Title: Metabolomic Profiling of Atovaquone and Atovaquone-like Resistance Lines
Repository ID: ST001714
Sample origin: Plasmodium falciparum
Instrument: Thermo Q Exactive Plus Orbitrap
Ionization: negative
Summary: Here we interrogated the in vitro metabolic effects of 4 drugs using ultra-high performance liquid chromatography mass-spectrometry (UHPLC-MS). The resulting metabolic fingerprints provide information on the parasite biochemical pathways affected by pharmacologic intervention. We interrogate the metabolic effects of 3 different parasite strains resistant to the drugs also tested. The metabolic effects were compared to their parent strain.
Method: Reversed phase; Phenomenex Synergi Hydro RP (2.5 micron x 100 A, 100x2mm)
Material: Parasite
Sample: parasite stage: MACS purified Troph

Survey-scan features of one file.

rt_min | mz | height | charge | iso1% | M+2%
19.26 | 431.335 | 2.1e5 | - | - | -
19.26 | 593.527 | 1.9e5 | 1 | 44 | -
19.26 | 322.185 | 1.6e5 | - | - | -
19.26 | 721.549 | 1.5e5 | 1 | 43 | -
19.26 | 430.256 | 1.5e5 | - | - | -
19.26 | 409.313 | 1.4e5 | - | - | -
19.26 | 592.543 | 1.3e5 | 1 | 34 | -
19.26 | 471.292 | 1.2e5 | - | - | -
19.26 | 555.475 | 1.1e5 | - | - | -
19.26 | 627.533 | 9.9e4 | - | - | -
19.26 | 648.460 | 9.8e4 | 1 | 53 | -
19.27 | 357.276 | 3.4e5 | 1 | 21 | -
19.27 | 453.370 | 2.8e5 | 1 | 28 | -
19.27 | 757.510 | 2.3e5 | 1 | 46 | -
19.27 | 386.328 | 2.2e5 | - | - | -
19.27 | 716.556 | 2.1e5 | 1 | 38 | -
19.27 | 723.565 | 2.0e5 | 1 | 40 | -
19.27 | 675.602 | 1.9e5 | 1 | 46 | -
19.27 | 543.474 | 1.8e5 | 1 | 41 | -
19.27 | 666.470 | 1.7e5 | 1 | 44 | -
19.27 | 298.164 | 1.3e5 | - | - | -
19.27 | 665.523 | 1.3e5 | 1 | 42 | -
19.28 | 652.492 | 2.6e5 | 1 | 43 | -
19.28 | 694.575 | 1.5e5 | 1 | 35 | -
19.29 | 408.310 | 5.6e5 | - | - | -
19.29 | 667.502 | 3.9e5 | 1 | 39 | -
19.29 | 467.186 | 3.0e5 | 1 | 23 | -
19.29 | 320.224 | 2.7e5 | 1 | 23 | -
19.29 | 260.187 | 2.6e5 | 1 | 15 | -
19.29 | 422.295 | 2.2e5 | - | - | -
19.29 | 362.235 | 1.9e5 | 1 | 33 | -
19.29 | 730.502 | 1.6e5 | 1 | 49 | -
19.29 | 362.284 | 1.6e5 | - | - | -
19.29 | 663.470 | 1.6e5 | 1 | 34 | -
19.29 | 309.171 | 1.6e5 | - | - | -
19.29 | 663.507 | 1.5e5 | 1 | 37 | -
19.29 | 403.237 | 1.4e5 | - | - | -
19.29 | 331.216 | 1.4e5 | - | - | -
19.29 | 576.402 | 1.3e5 | 1 | 37 | -
19.29 | 719.534 | 1.2e5 | 1 | 37 | -
19.29 | 553.459 | 1.2e5 | 1 | 33 | -
19.29 | 611.538 | 1.2e5 | 1 | 37 | -
19.29 | 594.412 | 1.0e5 | 1 | 46 | -
19.29 | 356.317 | 9.9e4 | - | - | -
19.29 | 418.354 | 9.5e4 | - | - | -
19.29 | 431.273 | 9.3e4 | - | - | -
19.29 | 707.496 | 9.3e4 | - | - | -
19.30 | 662.585 | 2.4e5 | 1 | 47 | -
19.31 | 435.287 | 3.8e5 | 1 | 26 | -
19.31 | 753.257 | 1.6e5 | 1 | 43 | -
19.32 | 703.539 | 3.6e5 | 1 | 38 | -
19.32 | 263.213 | 1.9e5 | - | - | -
19.32 | 325.214 | 1.9e5 | 1 | 21 | -
19.32 | 457.402 | 1.7e5 | 1 | 24 | -
19.32 | 372.250 | 1.1e5 | - | - | -
19.33 | 324.219 | 4.1e5 | 1 | 21 | 9
19.33 | 304.192 | 1.9e5 | - | - | -
19.33 | 717.518 | 1.2e5 | 1 | 44 | -
19.34 | 335.271 | 5.7e5 | 1 | 21 | -
19.35 | 636.533 | 3.8e5 | 1 | 36 | -
19.36 | 280.179 | 1.8e5 | - | - | -
19.36 | 469.329 | 1.7e5 | 1 | 26 | -
19.36 | 609.460 | 1.3e5 | 1 | 30 | -
19.36 | 413.266 | 1.1e5 | - | - | -
19.36 | 341.161 | 9.4e4 | - | - | -
19.37 | 536.371 | 5.9e5 | 1 | 28 | -
19.37 | 394.260 | 5.0e5 | 1 | 24 | -
19.37 | 355.224 | 3.0e5 | - | - | -
19.37 | 951.257 | 2.3e5 | 1 | 47 | -
19.37 | 372.214 | 1.9e5 | - | - | -
19.37 | 566.418 | 1.8e5 | 1 | 32 | -
19.37 | 537.402 | 1.4e5 | - | - | -
19.37 | 333.201 | 1.3e5 | - | - | -
19.37 | 514.284 | 1.2e5 | - | - | -
19.37 | 362.217 | 1.0e5 | - | - | -
19.38 | 385.179 | 1.3e5 | - | - | -
19.39 | 349.250 | 5.8e5 | 1 | 22 | -
19.39 | 409.271 | 1.4e5 | - | - | -
19.39 | 604.470 | 1.3e5 | 1 | 27 | -
19.39 | 788.944 | 1.1e5 | - | - | -
19.40 | 334.239 | 5.2e5 | 1 | 24 | -
19.40 | 568.434 | 1.3e5 | 1 | 31 | -
19.41 | 350.195 | 3.1e5 | 1 | 18 | -
19.41 | 537.391 | 2.5e5 | 1 | 30 | -
19.41 | 385.308 | 2.3e5 | 1 | 21 | -
19.41 | 274.203 | 1.5e5 | - | - | -
19.41 | 385.227 | 1.4e5 | - | - | -
19.41 | 424.344 | 9.3e4 | - | - | -
19.42 | 374.217 | 6.2e5 | 1 | 15 | -
19.42 | 285.126 | 4.7e5 | 1 | 16 | -
19.42 | 371.255 | 3.9e5 | 1 | 20 | -
19.42 | 373.220 | 2.9e5 | 1 | 13 | 31
19.42 | 393.968 | 1.6e5 | - | - | -
19.42 | 495.344 | 1.3e5 | 1 | 27 | -
19.42 | 551.407 | 1.3e5 | 1 | 35 | -
19.42 | 580.434 | 1.0e5 | - | - | -
19.42 | 990.154 | 1.0e5 | - | - | -
19.42 | 539.407 | 9.8e4 | - | - | -
19.43 | 316.250 | 3.0e5 | 1 | 21 | -
19.43 | 497.360 | 9.5e4 | - | - | -
19.43 | 336.218 | 9.2e4 | - | - | -
19.44 | 305.208 | 1.7e5 | - | - | -
19.44 | 549.391 | 1.1e5 | - | - | -
19.45 | 323.271 | 2.3e5 | 1 | 18 | -
19.45 | 294.208 | 1.7e5 | 1 | 19 | -
19.45 | 347.234 | 1.4e5 | - | - | -
19.45 | 382.260 | 1.3e5 | - | - | -
19.45 | 293.187 | 1.3e5 | - | - | -
19.45 | 470.397 | 1.2e5 | 1 | 29 | -
19.45 | 316.169 | 1.2e5 | - | - | -
19.45 | 405.259 | 1.2e5 | - | - | -
19.45 | 425.266 | 1.1e5 | - | - | -
19.45 | 331.232 | 1.0e5 | - | - | -
19.46 | 377.294 | 1.0e5 | - | - | -
19.46 | 563.407 | 9.3e4 | - | - | -
19.46 | 544.967 | 3.2e5 | 1 | 12 | -
19.46 | 368.245 | 2.4e5 | - | - | -
19.46 | 384.240 | 1.8e5 | 1 | 22 | -
19.46 | 330.185 | 1.2e5 | - | - | -
19.46 | 435.270 | 1.2e5 | 1 | 24 | -
19.46 | 682.397 | 9.6e4 | - | - | -
19.47 | 464.302 | 4.4e5 | 1 | 26 | -
19.47 | 386.255 | 1.4e5 | - | - | -
19.47 | 457.365 | 1.2e5 | - | - | -
19.47 | 362.282 | 1.1e5 | - | - | -
19.47 | 255.160 | 9.7e4 | - | - | -
19.48 | 330.229 | 5.6e5 | - | - | -
19.48 | 425.339 | 2.2e5 | - | - | -
19.48 | 501.250 | 1.5e5 | 1 | 33 | -
19.48 | 459.203 | 1.4e5 | 1 | 28 | -
19.49 | 449.174 | 1.4e5 | 1 | 24 | -
19.51 | 290.176 | 1.5e5 | 1 | 19 | -
19.52 | 395.244 | 4.1e5 | 1 | 24 | -
19.52 | 740.512 | 3.7e5 | 1 | 47 | 13
19.52 | 515.368 | 3.1e5 | 1 | 25 | -
19.52 | 314.939 | 3.0e5 | 1 | 15 | 94
19.52 | 252.161 | 3.0e5 | 1 | 14 | -
19.52 | 510.228 | 2.2e5 | 1 | 26 | -
19.52 | 350.897 | 1.4e5 | - | - | -
19.52 | 609.522 | 1.4e5 | 1 | 34 | -
19.52 | 514.372 | 1.3e5 | - | - | -
19.52 | 348.900 | 1.1e5 | - | - | -
19.52 | 471.362 | 1.0e5 | 1 | 30 | -
19.52 | 479.386 | 9.4e4 | - | - | -
19.53 | 432.331 | 6.0e5 | 1 | 20 | -
19.53 | 387.328 | 3.9e5 | - | - | -
19.53 | 431.335 | 3.0e5 | 1 | 12 | 40
19.53 | 653.621 | 1.4e5 | 1 | 42 | -
19.53 | 257.176 | 1.3e5 | - | - | -
19.53 | 328.250 | 1.1e5 | - | - | -
19.53 | 318.933 | 1.0e5 | - | - | -
19.54 | 270.208 | 5.8e5 | 1 | 17 | -
19.54 | 277.145 | 3.9e5 | 1 | 19 | -
19.54 | 408.310 | 3.9e5 | 1 | 22 | -
19.54 | 439.354 | 1.6e5 | 1 | 28 | -
19.54 | 463.337 | 1.3e5 | - | - | -
19.54 | 422.295 | 1.1e5 | - | - | -
19.54 | 543.363 | 1.1e5 | 1 | 29 | -
19.54 | 334.902 | 1.1e5 | - | - | -
19.55 | 313.250 | 1.7e5 | - | - | -
19.56 | 349.227 | 2.3e5 | - | - | -
19.56 | 487.301 | 1.7e5 | 1 | 28 | -
19.57 | 421.271 | 2.3e5 | 1 | 25 | -
19.57 | 314.234 | 2.0e5 | - | - | -
19.57 | 350.234 | 1.9e5 | 1 | 22 | -
19.57 | 362.255 | 9.7e4 | - | - | -
19.59 | 418.967 | 3.8e5 | - | - | -
19.59 | 838.942 | 1.1e5 | - | - | -
19.60 | 341.245 | 7.1e5 | 1 | 19 | -
19.60 | 317.201 | 2.1e5 | 1 | 16 | 31
19.60 | 412.271 | 2.0e5 | 1 | 23 | -
19.60 | 313.214 | 1.4e5 | - | - | -
19.60 | 508.376 | 9.6e4 | - | - | -
19.61 | 401.258 | 2.2e5 | 1 | 25 | 33
19.61 | 409.308 | 1.8e5 | 1 | 26 | -
19.61 | 365.281 | 1.6e5 | 1 | 22 | -
19.61 | 269.131 | 1.1e5 | - | - | -
19.61 | 952.261 | 1.0e5 | 1 | 34 | -
19.61 | 475.125 | 9.5e4 | 2 | 60 | -
19.63 | 279.244 | 1.9e5 | 1 | 20 | -
19.64 | 430.365 | 5.7e5 | 1 | 24 | -
19.64 | 394.308 | 3.6e5 | 1 | 24 | -
19.64 | 338.234 | 1.6e5 | 1 | 20 | -
19.64 | 370.344 | 1.0e5 | - | - | -
19.65 | 256.228 | 2.4e5 | 1 | 16 | -
19.65 | 337.250 | 1.9e5 | 1 | 21 | -
19.65 | 292.205 | 1.0e5 | - | - | -
19.66 | 484.412 | 2.1e5 | 1 | 29 | -
19.66 | 252.197 | 1.7e5 | - | - | -
19.66 | 370.216 | 1.5e5 | 1 | 28 | 34
19.66 | 309.255 | 9.2e4 | - | - | -
19.68 | 438.359 | 2.2e5 | 1 | 28 | -
19.68 | 369.313 | 1.1e5 | - | - | -
19.69 | 565.423 | 5.4e5 | 1 | 32 | -
19.69 | 644.381 | 4.0e5 | 1 | 41 | -
19.69 | 358.260 | 4.0e5 | 1 | 19 | -
19.69 | 487.412 | 3.6e5 | 1 | 27 | -
19.69 | 469.438 | 2.6e5 | 1 | 29 | -
19.69 | 572.501 | 2.4e5 | 1 | 26 | -
19.69 | 397.271 | 1.8e5 | - | - | -
